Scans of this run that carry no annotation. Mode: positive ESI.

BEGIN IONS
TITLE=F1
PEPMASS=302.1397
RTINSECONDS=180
107.0495 22
121.0629 5
132.0856 5
133.0645 6
145.0651 22
146.0665 11
148.0425 6
148.0769 100
149.0789 13
162.0568 7
173.0547 7
177.0798 18
181.0656 7
239.1051 22
254.1738 28
255.0634 7
256.1340 7
259.1066 9
END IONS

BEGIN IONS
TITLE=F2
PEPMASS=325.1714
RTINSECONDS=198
91.0573 6
123.0436 6
124.0770 8
126.0937 10
136.0755 42
137.0786 11
147.0471 5
156.0800 8
158.0594 7
164.0703 100
165.0257 6
165.0744 9
182.0823 13
208.0817 6
236.0524 5
267.1148 6
323.1610 6
323.1944 6
END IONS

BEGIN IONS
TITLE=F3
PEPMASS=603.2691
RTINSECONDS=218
227.0598 19
245.0699 37
246.0733 3
263.0806 62
264.0855 6
281.0915 5
415.1646 100
416.1669 21
417.1666 3
419.1625 2
433.1724 5
END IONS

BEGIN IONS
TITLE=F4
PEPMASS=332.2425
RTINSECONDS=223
107.0494 7
145.0652 6
173.0604 8
179.0859 6
207.0812 13
210.0685 7
221.0965 28
225.0914 52
226.0950 10
239.1075 9
249.0915 51
250.0947 11
253.0861 10
267.1018 100
268.1053 21
277.0862 16
295.0966 31
296.1002 7
END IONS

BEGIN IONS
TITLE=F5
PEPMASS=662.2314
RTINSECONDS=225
249.0912 3
267.1021 20
268.1057 4
285.1139 3
295.0970 100
296.0999 20
297.1032 2
313.1072 11
END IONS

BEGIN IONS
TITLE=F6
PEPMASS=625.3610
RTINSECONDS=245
393.9705 3
455.9871 2
468.2521 3
475.9955 3
477.9895 4
540.0060 11
541.0112 2
558.0178 4
593.3333 2
622.0286 100
623.0316 24
END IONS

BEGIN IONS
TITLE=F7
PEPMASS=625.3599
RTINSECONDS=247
393.9713 2
468.2492 3
475.9944 3
477.9893 5
540.0070 11
541.0102 2
558.0164 4
593.3326 3
622.0288 100
623.0320 24
END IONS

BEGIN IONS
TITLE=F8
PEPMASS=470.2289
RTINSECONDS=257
123.0461 5
147.1171 5
157.1049 5
158.1165 35
187.1503 7
205.0888 5
209.0791 7
267.1171 8
345.1450 100
346.1483 17
415.1521 12
424.3040 6
454.3227 5
467.2669 6
467.3152 5
468.2539 5
468.2932 5
468.3288 9
END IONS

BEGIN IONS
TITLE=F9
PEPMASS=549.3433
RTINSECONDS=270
299.1762 53
300.1833 100
301.1861 22
424.2611 17
425.2660 20
426.2731 9
547.3453 3
549.3430 34
END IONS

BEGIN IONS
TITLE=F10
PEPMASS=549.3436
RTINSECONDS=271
84.0822 6
93.0697 2
123.0444 3
149.0619 3
227.1482 2
299.1756 48
300.1834 100
301.1905 21
302.1872 3
382.2415 5
424.2575 9
425.2653 17
426.2751 14
427.2739 3
501.3340 4
547.3040 5
547.3466 8
549.3455 32
END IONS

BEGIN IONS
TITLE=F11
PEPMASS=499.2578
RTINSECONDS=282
181.0881 3
231.0903 3
235.1354 2
239.0923 4
251.0962 5
257.1119 3
267.1192 5
269.1057 30
270.1068 5
287.1162 57
288.1213 4
293.1348 3
305.1266 100
306.1304 14
307.1294 4
323.1389 10
497.3063 3
499.2597 10
END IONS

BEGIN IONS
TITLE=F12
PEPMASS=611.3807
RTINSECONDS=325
72.0818 4
109.1025 4
120.0806 24
161.1325 5
185.1319 6
190.1593 65
191.1616 7
197.1273 9
213.1268 10
219.1499 19
230.1561 5
237.1113 5
243.1333 45
244.1386 7
330.2061 4
365.2445 100
366.2458 23
367.2429 5
END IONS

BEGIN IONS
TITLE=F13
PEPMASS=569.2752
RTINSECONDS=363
123.0418 9
123.0816 10
135.0797 7
137.0591 9
142.9417 9
193.0839 8
221.1196 8
223.0927 8
253.1082 8
255.1202 6
271.1081 7
281.1059 7
388.1690 7
497.2884 6
541.2787 10
567.2499 11
567.3152 11
569.2768 100
END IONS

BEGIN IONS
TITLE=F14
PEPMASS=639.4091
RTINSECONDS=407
123.0432 9
181.0775 4
197.0816 4
221.1172 6
311.1421 4
319.1464 5
369.1926 4
637.3994 5
639.4070 100
END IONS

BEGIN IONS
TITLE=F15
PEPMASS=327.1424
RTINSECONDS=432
97.0645 7
121.0624 13
184.2105 8
186.2220 100
187.2234 18
255.1181 8
END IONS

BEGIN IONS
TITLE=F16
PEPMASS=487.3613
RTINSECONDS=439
111.0808 5
123.0421 5
123.0806 7
133.1023 9
137.0563 5
139.0035 6
149.1000 5
153.0928 9
181.0841 8
183.0603 5
251.1232 5
295.1508 4
307.1581 6
353.1914 5
487.3597 100
END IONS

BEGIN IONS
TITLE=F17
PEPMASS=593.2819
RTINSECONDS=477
123.0457 5
132.9893 3
137.0573 4
181.0837 10
193.0892 3
197.0757 5
237.1115 5
253.1378 4
255.1210 5
293.1362 3
295.1185 4
295.1464 5
323.1413 3
505.2229 3
533.2579 23
534.2590 6
535.2595 3
593.2767 100
END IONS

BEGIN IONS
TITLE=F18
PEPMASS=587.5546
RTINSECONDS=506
99.0446 5
123.0406 19
137.0587 10
137.0951 4
165.0535 5
179.1011 7
181.0838 6
197.0783 11
239.1337 4
267.1175 6
280.1220 4
283.1128 4
311.1463 7
325.1595 6
329.1606 5
586.0508 5
587.5478 100
END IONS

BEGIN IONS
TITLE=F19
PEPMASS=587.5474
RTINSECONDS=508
121.0623 11
137.0584 8
181.0794 10
183.0603 5
191.0671 5
197.0746 5
223.0969 6
225.0749 5
237.1137 7
250.1208 6
251.1583 4
253.1414 6
269.1261 5
271.1126 5
311.1513 5
345.2112 4
585.4197 5
587.5460 100
END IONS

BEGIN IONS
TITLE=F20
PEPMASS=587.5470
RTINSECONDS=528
123.0411 13
137.0555 4
165.0506 3
181.0847 8
183.0630 3
195.0995 4
197.0783 5
209.0786 3
223.0965 3
237.1093 5
255.1199 5
269.1366 3
279.1584 3
281.1333 3
283.1192 3
297.1314 3
313.1648 4
587.5477 100
END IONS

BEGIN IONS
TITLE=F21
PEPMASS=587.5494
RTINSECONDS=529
123.0418 12
163.0748 4
179.0700 5
181.0839 7
183.0643 4
195.0987 5
197.0773 4
209.0804 4
223.0924 4
237.1066 5
255.1199 4
265.1071 4
271.1147 4
327.1427 4
329.1570 4
341.1545 4
399.2031 4
587.5491 100
END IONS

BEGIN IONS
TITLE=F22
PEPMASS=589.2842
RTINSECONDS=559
123.0426 22
137.0598 14
181.0860 13
193.0861 9
195.0994 17
197.0788 18
209.0785 10
211.0930 13
223.0942 8
237.1137 12
251.1237 9
253.1015 12
255.1205 10
269.1344 8
295.1526 13
329.1613 11
587.2909 9
587.5479 100
END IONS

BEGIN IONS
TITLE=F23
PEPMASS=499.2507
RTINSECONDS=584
121.0627 23
123.0420 100
137.0586 35
177.0878 27
179.0695 28
181.0837 56
183.0608 24
193.0847 20
195.0992 33
197.0777 35
221.1139 21
223.0938 28
237.1101 53
253.1044 27
255.1207 24
267.1205 25
295.1504 20
369.1906 20
END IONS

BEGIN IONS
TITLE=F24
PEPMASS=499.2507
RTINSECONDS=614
123.0421 100
137.0574 47
177.0886 28
179.0701 38
181.0839 79
193.0843 35
195.0989 39
197.0786 34
209.0797 26
223.0951 28
235.1327 29
237.1096 69
255.1208 45
269.1377 23
295.1514 35
309.1711 27
497.2678 24
499.2533 25
END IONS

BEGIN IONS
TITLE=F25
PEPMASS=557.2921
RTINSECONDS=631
123.0425 100
137.0587 31
158.9633 23
181.0825 87
193.0833 33
195.0990 51
197.0783 45
209.0776 26
223.0948 34
235.1310 30
237.1102 62
239.1236 22
251.1254 31
255.1229 51
295.1526 54
311.1470 31
555.2783 31
557.2957 31
END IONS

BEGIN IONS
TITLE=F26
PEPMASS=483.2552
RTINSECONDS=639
123.0418 78
137.0580 28
179.0673 22
181.0841 84
183.0629 33
193.0844 33
195.0986 26
197.0780 28
209.0777 36
223.0947 45
235.1286 38
237.1101 100
255.1188 24
277.1405 23
293.1362 26
295.1512 53
351.1776 22
483.2572 44
END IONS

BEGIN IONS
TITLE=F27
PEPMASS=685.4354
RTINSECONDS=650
123.0411 5
137.0596 3
181.0857 6
193.0843 2
195.0998 3
209.0786 3
226.9501 2
237.1096 3
251.1265 2
255.1213 5
295.1520 2
325.1633 2
329.1585 4
341.1567 2
369.1924 2
381.1865 2
385.1818 4
685.4352 100
END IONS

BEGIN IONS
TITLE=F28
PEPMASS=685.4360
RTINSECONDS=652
123.0415 3
137.0571 3
179.0690 2
181.0822 2
183.0633 1
197.0788 2
209.0773 2
223.0937 2
226.9497 2
237.1111 2
251.1255 1
255.1210 3
323.1448 2
329.1570 3
367.1716 1
369.1891 2
381.1926 2
685.4352 100
END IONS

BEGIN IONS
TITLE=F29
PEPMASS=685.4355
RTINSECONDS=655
123.0421 2
137.0565 1
158.9643 1
181.0832 1
193.0847 1
197.0788 1
209.0782 1
211.0944 1
237.1103 1
255.1194 1
267.1205 1
295.1488 1
329.1565 1
341.1588 1
369.1891 1
381.1887 1
683.3600 1
685.4359 100
END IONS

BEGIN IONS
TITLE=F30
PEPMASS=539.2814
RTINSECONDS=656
123.0423 100
177.0884 24
181.0830 55
193.0845 29
195.0990 48
209.0775 34
223.0937 60
235.1292 33
237.1114 69
251.1225 24
255.1195 24
282.2805 26
293.1348 28
295.1498 36
311.1467 23
351.1768 24
537.2584 25
539.2813 31
END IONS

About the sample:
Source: Ceratotherium simum simum
Mass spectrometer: maXis
Preparation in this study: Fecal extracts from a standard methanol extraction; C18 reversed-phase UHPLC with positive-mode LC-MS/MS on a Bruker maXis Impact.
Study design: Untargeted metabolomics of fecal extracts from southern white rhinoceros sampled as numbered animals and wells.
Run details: extract: methanol; method: C18 RP-UHPLC, positive mode, Bruker maXis Impact; material: feces
Project: SD Zoo - TheWilds - Maxis
